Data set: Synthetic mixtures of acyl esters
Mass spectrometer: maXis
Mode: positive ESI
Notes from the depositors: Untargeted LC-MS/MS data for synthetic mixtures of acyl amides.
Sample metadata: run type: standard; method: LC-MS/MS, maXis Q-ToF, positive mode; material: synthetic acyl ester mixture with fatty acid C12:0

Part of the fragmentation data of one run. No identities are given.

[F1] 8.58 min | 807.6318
805.7007 | 0.047
807.6313 | 1.000

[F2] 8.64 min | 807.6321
805.6291 | 0.007
805.6782 | 0.009
807.6335 | 1.000

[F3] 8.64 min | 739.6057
537.4067 | 0.049
538.4173 | 0.032
736.5797 | 0.033
737.5064 | 0.057
737.5907 | 0.182
739.6079 | 1.000

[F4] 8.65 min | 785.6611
463.3782 | 0.219
599.5018 | 0.063
600.4925 | 0.042
682.4511 | 0.041
782.5320 | 0.037
782.6107 | 0.050
783.5342 | 0.071
783.6329 | 0.112
783.8764 | 0.059
785.6627 | 1.000

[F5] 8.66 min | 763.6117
245.2291 | 0.008
263.2393 | 0.020
761.6246 | 0.006
763.6077 | 1.000

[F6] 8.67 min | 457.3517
197.0786 | 0.052
457.3502 | 1.000

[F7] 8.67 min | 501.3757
501.3769 | 1.000

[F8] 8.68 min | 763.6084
169.1595 | 0.008
263.2383 | 0.009
761.5979 | 0.007
763.6070 | 1.000

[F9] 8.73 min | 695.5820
493.3868 | 0.214
494.3840 | 0.095
692.5447 | 0.033
693.4824 | 0.104
693.5654 | 0.397
695.5790 | 1.000

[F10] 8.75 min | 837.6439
637.4625 | 0.234
638.4659 | 0.087
639.4712 | 0.031
834.5955 | 0.015
835.6450 | 0.011
837.6438 | 1.000

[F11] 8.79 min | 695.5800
307.1510 | 0.006
493.3866 | 0.049
494.3884 | 0.011
692.4765 | 0.008
693.4114 | 0.007
693.4739 | 0.033
693.5641 | 0.086
695.5800 | 1.000

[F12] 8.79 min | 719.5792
717.5804 | 0.009
719.5795 | 1.000

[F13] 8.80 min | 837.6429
637.4677 | 0.220
638.4708 | 0.090
639.4669 | 0.023
835.6053 | 0.017
836.0562 | 0.018
837.6422 | 1.000

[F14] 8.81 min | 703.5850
703.4982 | 0.044
703.5836 | 1.000

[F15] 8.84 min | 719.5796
551.3297 | 0.013
719.5790 | 1.000

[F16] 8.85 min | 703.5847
701.3373 | 0.023
703.5851 | 1.000

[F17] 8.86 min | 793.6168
593.4359 | 0.216
594.4423 | 0.085
595.4409 | 0.020
793.6151 | 1.000

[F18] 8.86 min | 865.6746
865.6756 | 1.000

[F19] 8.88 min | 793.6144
593.4374 | 0.287
594.4365 | 0.111
595.4502 | 0.031
793.6131 | 1.000

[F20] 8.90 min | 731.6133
181.0866 | 0.038
265.1395 | 0.110
421.3239 | 0.037
533.3769 | 0.106
534.3821 | 0.038
545.4592 | 0.062
546.4525 | 0.061
605.4841 | 0.041
729.5275 | 0.038
731.6157 | 1.000

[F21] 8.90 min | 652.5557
237.1090 | 0.029
449.3586 | 0.098
450.3605 | 0.057
649.4471 | 0.163
649.5296 | 0.270
650.4498 | 0.104
650.5330 | 0.185
652.5549 | 1.000

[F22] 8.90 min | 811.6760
489.3891 | 0.202
490.3947 | 0.079
609.4634 | 0.026
625.5143 | 0.106
626.5148 | 0.044
809.5667 | 0.035
809.6186 | 0.051
811.6779 | 1.000

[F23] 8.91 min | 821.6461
820.6373 | 0.015
821.6454 | 1.000

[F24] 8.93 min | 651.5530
181.1602 | 0.009
227.2004 | 0.009
338.2295 | 0.010
448.3455 | 0.013
449.3583 | 0.024
452.4074 | 0.009
648.5255 | 0.146
649.4456 | 0.073
649.5309 | 0.086
651.5522 | 1.000

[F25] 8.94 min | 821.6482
821.6472 | 1.000

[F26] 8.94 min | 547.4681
545.4011 | 0.604
547.4691 | 1.000

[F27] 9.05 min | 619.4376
477.9754 | 0.058
540.0051 | 0.190
619.4391 | 1.000

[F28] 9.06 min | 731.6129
463.3709 | 0.052
545.4551 | 0.103
731.6153 | 1.000

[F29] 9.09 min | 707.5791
507.4005 | 0.378
508.4001 | 0.108
704.5897 | 0.032
705.5677 | 0.129
707.5820 | 1.000

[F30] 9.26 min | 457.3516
196.1049 | 0.051
457.3495 | 1.000
